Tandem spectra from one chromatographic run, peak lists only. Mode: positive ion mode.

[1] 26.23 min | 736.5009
226.9517 3
309.2802 5
701.4831 56
701.9847 54
702.4848 26
702.9857 8
734.5199 2
736.5023 100

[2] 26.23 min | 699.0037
81.0693 9
90.9767 8
95.0856 9
226.9514 21
283.2641 100
284.2672 29
309.2798 95
310.2823 25
362.9277 12
430.9173 6
697.4976 8
699.0027 8

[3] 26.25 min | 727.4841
692.4765 3
692.9791 3
693.4783 1
693.9826 1
713.9795 1
714.2305 1
724.9848 3
725.2383 5
725.4868 4
725.7372 3
727.4838 100

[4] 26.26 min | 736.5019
226.9523 1
309.2793 4
310.2817 1
701.4824 16
701.9839 13
702.4860 5
702.9844 2
703.4877 1
734.5267 1
736.5029 100

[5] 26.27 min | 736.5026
309.2795 5
310.2832 1
701.4813 5
701.9838 5
702.4855 2
702.9889 1
734.0244 1
734.5244 1
736.5029 100

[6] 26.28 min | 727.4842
226.9523 1
692.4785 2
692.9749 2
693.4784 1
714.2283 1
714.4827 1
724.9860 3
725.2376 4
725.4868 6
725.7383 4
727.4836 100

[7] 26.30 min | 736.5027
309.2793 6
310.2832 2
701.4813 1
701.9799 1
702.4845 1
736.5021 100

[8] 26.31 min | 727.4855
309.2785 1
692.4769 1
692.9800 1
693.4782 1
714.2283 1
724.9899 3
725.2348 5
725.4876 5
725.7382 5
727.4829 100

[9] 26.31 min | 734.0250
69.0696 4
309.2792 100
310.2829 25
701.4810 7
701.9846 5
734.0254 9

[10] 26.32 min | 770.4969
90.9770 11
226.9516 10
362.9274 9
430.9143 5
727.4842 28
728.4871 17
729.4879 4
736.5029 100
737.0051 94
737.5066 44
738.0070 15
738.5107 4

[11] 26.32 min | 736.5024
309.2795 6
310.2836 2
736.5021 100

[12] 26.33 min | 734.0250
69.0698 5
309.2799 100
310.2826 21
734.0255 9

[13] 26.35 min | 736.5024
309.2794 8
310.2829 2
736.5026 100

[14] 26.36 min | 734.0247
309.2796 100
310.2829 22
734.0252 7

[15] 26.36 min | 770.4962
90.9768 5
226.9517 5
727.4828 10
728.4843 7
736.5027 100
737.0042 81
737.5057 37
738.0067 15
738.5099 4

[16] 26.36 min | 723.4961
283.2642 3
284.2669 1
309.2800 3
721.5095 1
723.4940 100

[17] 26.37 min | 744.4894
226.9516 1
265.9650 1
309.2805 3
714.4885 4
725.2367 2
725.4869 2
725.7352 1
742.5018 2
744.4897 100

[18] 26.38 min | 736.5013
309.2797 8
310.2827 2
736.5023 100

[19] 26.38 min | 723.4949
283.2619 2
284.2664 1
309.2787 3
310.2826 1
721.5116 1
723.4943 100

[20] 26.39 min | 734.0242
69.0695 4
309.2793 100
310.2831 24
734.0264 5

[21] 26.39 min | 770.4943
727.4822 9
728.4852 5
736.5027 100
737.0044 88
737.5062 44
738.0075 15
738.5091 4

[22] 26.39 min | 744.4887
90.9764 1
265.9620 2
309.2793 3
714.4875 3
714.9871 1
725.2309 1
725.4828 1
742.5066 2
744.4894 100

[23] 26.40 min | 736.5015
309.2796 8
310.2827 2
736.5024 100

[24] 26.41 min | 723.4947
283.2642 3
284.2675 1
309.2798 3
310.2833 1
721.5100 1
723.4950 100

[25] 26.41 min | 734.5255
69.0695 4
309.2793 100
310.2827 21
734.5245 5

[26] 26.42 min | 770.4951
90.9769 4
226.9517 5
727.4828 11
728.4860 6
736.5026 100
737.0039 84
737.5051 39
738.0070 11

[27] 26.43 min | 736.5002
309.2797 8
310.2829 2
736.5025 100

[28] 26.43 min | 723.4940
283.2633 3
284.2677 1
309.2796 3
310.2824 1
723.4939 100

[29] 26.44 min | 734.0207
69.0698 5
83.0854 5
309.2794 100
310.2830 24
731.9839 5
734.0236 7

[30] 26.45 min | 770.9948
90.9769 5
226.9515 6
362.9277 5
727.4833 9
728.4856 7
736.5020 100
737.0035 84
737.5059 40
738.0076 13

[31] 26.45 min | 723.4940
283.2641 4
284.2666 1
309.2798 3
310.2830 1
721.5089 1
723.4952 100

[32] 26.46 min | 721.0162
83.0854 6
226.9537 8
283.2641 100
284.2678 13
309.2789 75
310.2829 21
705.5014 7
719.0223 7
721.0160 11

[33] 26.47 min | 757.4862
621.4109 11
723.4941 100
723.9964 82
724.4975 35
725.0001 13

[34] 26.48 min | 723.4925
283.2635 3
284.2672 1
309.2791 2
310.2830 1
721.5094 1
723.4941 100

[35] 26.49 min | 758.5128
309.2809 5
621.4127 7
622.4168 3
723.4951 59
723.9963 50
724.4982 18
725.0011 9
758.5148 100

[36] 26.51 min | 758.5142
309.2779 4
621.4119 5
622.4141 2
723.4929 29
723.9946 28
724.4968 13
724.9978 5
758.5134 100

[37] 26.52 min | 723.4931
283.2631 3
284.2665 1
309.2781 2
721.5051 1
723.4937 100

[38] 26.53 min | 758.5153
309.2791 5
310.2829 2
621.4108 3
622.4190 1
723.4949 8
723.9956 6
724.4988 3
724.9983 1
756.0385 1
756.5357 1
758.5151 100

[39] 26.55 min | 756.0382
309.2790 100
310.2827 26
621.4128 20
622.4147 8
723.4944 46
723.9948 34
724.4976 12
725.0016 8
756.0382 16

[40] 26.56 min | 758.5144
226.9515 1
309.2796 5
310.2819 1
621.4135 1
723.4918 2
723.9949 1
724.4987 1
756.0367 1
756.5398 1
758.5140 100

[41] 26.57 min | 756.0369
69.0699 6
81.0692 4
83.0848 5
95.0852 4
121.1012 5
226.9509 5
271.1518 5
309.2789 100
310.2824 21
621.4146 15
723.4913 12
723.9944 11
724.4939 5
736.4938 5
756.0371 13

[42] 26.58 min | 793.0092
727.4816 6
758.5145 100
759.0170 93
759.5190 43
760.0204 18
760.5219 5

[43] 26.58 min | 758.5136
309.2789 7
310.2830 2
621.4113 1
756.5361 1
758.5146 100

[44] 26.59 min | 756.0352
69.0698 5
83.0855 7
309.2792 100
310.2831 22
621.4131 5
723.9960 5
756.0385 9

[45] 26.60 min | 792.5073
758.5146 100
759.0161 88
759.5183 48
760.0201 15

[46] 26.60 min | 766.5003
90.9767 5
226.9524 6
309.2786 4
727.4811 22
728.4872 9
736.5010 7
747.5043 4
747.7502 3
766.5017 100

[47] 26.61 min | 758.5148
309.2792 8
310.2827 2
621.4113 1
756.0351 1
758.5145 100

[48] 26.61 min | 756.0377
69.0695 5
95.0858 4
309.2793 100
310.2832 25
621.4142 7
756.0380 9

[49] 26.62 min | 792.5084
758.5153 100
759.0163 80
759.5178 41
760.0204 15
760.5202 4

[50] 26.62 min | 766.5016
90.9764 3
226.9513 4
309.2771 3
362.9267 3
430.9139 2
727.4811 11
728.4835 4
736.5021 5
737.0046 2
766.5025 100

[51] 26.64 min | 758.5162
309.2794 8
310.2829 2
756.5394 1
758.5148 100

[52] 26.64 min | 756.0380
309.2790 100
310.2823 21
756.0391 9

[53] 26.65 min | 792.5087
758.5148 100
759.0162 85
759.5175 41
760.0195 13
760.5208 5

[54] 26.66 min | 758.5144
309.2794 9
310.2820 2
756.5380 1
758.5153 100

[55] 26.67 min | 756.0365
81.0694 5
83.0854 5
95.0854 5
309.2793 100
310.2827 21
621.4138 4
753.9977 4
756.0373 8

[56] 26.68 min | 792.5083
758.5154 100
759.0172 85
759.5186 40
760.0212 16

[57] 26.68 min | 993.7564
226.9518 2
758.5150 7
759.0170 6
993.7559 100

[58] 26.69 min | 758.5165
309.2792 8
310.2819 2
621.4123 1
756.0369 1
756.5410 1
758.5148 100

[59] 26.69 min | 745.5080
226.9522 1
283.2633 3
284.2666 1
309.2791 2
743.5024 1
745.5073 100

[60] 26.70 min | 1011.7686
90.9768 3
226.9507 2
430.9138 2
1011.7657 100

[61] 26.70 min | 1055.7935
759.0171 2
773.5392 2
1055.7922 100

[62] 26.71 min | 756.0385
83.0852 5
309.2790 100
310.2827 26
621.4128 7
753.4932 6
753.9932 6
754.4982 5
756.0371 10

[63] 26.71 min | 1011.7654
90.9763 2
226.9510 1
727.4955 1
1011.7668 100

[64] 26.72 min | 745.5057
226.9509 1
283.2631 3
309.2779 2
310.2834 1
728.7390 1
745.5070 100

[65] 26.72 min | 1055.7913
90.9768 2
771.5204 3
773.5340 3
1055.7933 100

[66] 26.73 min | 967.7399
967.7403 100

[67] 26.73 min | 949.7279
596.4282 4
949.7322 100

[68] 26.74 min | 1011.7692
90.9761 1
129.9883 1
226.9512 1
727.4891 1
729.5120 1
1011.7681 100

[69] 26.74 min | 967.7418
967.7410 100

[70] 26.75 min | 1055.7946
226.9520 1
771.5220 1
773.5398 2
1055.7943 100

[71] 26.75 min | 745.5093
90.9768 1
226.9520 1
283.2635 4
309.2797 3
728.4943 1
728.7411 1
745.5087 100

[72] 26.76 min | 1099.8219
815.5463 2
817.5651 3
1099.8206 100

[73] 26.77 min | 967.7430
967.7427 100

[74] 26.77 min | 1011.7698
90.9773 1
226.9519 1
727.4990 1
729.5139 1
1011.7689 100

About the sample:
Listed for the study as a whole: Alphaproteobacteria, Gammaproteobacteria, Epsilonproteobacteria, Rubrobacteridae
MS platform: maXis
Preparation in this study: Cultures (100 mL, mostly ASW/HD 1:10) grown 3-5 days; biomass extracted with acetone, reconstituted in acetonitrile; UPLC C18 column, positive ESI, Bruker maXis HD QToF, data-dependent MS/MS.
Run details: material: bacterial cells; extract: acetone extract of biomass; method: C18 reversed phase, positive ESI, maXis QToF
Study: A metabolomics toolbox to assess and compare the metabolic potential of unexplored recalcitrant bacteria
